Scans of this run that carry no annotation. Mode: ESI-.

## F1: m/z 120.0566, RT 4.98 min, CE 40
m/z: 92.0503; intensity: 128,
m/z: 93.0344; intensity: 999,
m/z: 102.9298; intensity: 95,
m/z: 120.0566; intensity: 316

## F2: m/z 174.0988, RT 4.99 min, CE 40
m/z: 75.0127; intensity: 305,
m/z: 78.9588; intensity: 36,
m/z: 98.0788; intensity: 39,
m/z: 111.0819; intensity: 54,
m/z: 155.0723; intensity: 21,
m/z: 156.0753; intensity: 999,
m/z: 156.9459; intensity: 67,
m/z: 174.0989; intensity: 726

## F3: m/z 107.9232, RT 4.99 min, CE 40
m/z: 65.0142; intensity: 29,
m/z: 99.9257; intensity: 999,
m/z: 100.9257; intensity: 84

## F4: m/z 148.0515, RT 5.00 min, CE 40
m/z: 75.0548; intensity: 999

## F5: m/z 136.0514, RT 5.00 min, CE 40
m/z: 80.9650; intensity: 15,
m/z: 88.0484; intensity: 32,
m/z: 92.0253; intensity: 45,
m/z: 93.0224; intensity: 31,
m/z: 93.0287; intensity: 146,
m/z: 108.0212; intensity: 11,
m/z: 109.9419; intensity: 999,
m/z: 110.9457; intensity: 13

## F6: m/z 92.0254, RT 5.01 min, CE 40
m/z: 59.9672; intensity: 41,
m/z: 60.9666; intensity: 54,
m/z: 65.0145; intensity: 65,
m/z: 74.9907; intensity: 272,
m/z: 75.9902; intensity: 999,
m/z: 76.9875; intensity: 32,
m/z: 92.0255; intensity: 173

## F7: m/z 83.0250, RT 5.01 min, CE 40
m/z: 55.0185; intensity: 139,
m/z: 83.0250; intensity: 999

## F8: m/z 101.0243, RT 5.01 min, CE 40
m/z: 57.0342; intensity: 999,
m/z: 101.0246; intensity: 698

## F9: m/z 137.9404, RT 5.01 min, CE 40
m/z: 80.0263; intensity: 17,
m/z: 91.0186; intensity: 22,
m/z: 92.0264; intensity: 25,
m/z: 108.0216; intensity: 999,
m/z: 111.9374; intensity: 301,
m/z: 137.9405; intensity: 153

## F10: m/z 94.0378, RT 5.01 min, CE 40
m/z: 66.0348; intensity: 80,
m/z: 74.0148; intensity: 17,
m/z: 75.9902; intensity: 34,
m/z: 76.9700; intensity: 915,
m/z: 94.0377; intensity: 999

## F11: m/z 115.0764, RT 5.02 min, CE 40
m/z: 99.9257; intensity: 999

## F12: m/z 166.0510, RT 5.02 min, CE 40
m/z: 68.9959; intensity: 13,
m/z: 79.9573; intensity: 545,
m/z: 80.9651; intensity: 33,
m/z: 150.0102; intensity: 6,
m/z: 166.0542; intensity: 999

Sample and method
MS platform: Thermo Q Exactive HF-X Orbitrap
Sample: method: data-dependent MS/MS, negative mode; run type: pooled QC; chromatography: HILIC; SeQuant ZIC- pHILIC (150 x 2.1mm,5um); material: Brain
Data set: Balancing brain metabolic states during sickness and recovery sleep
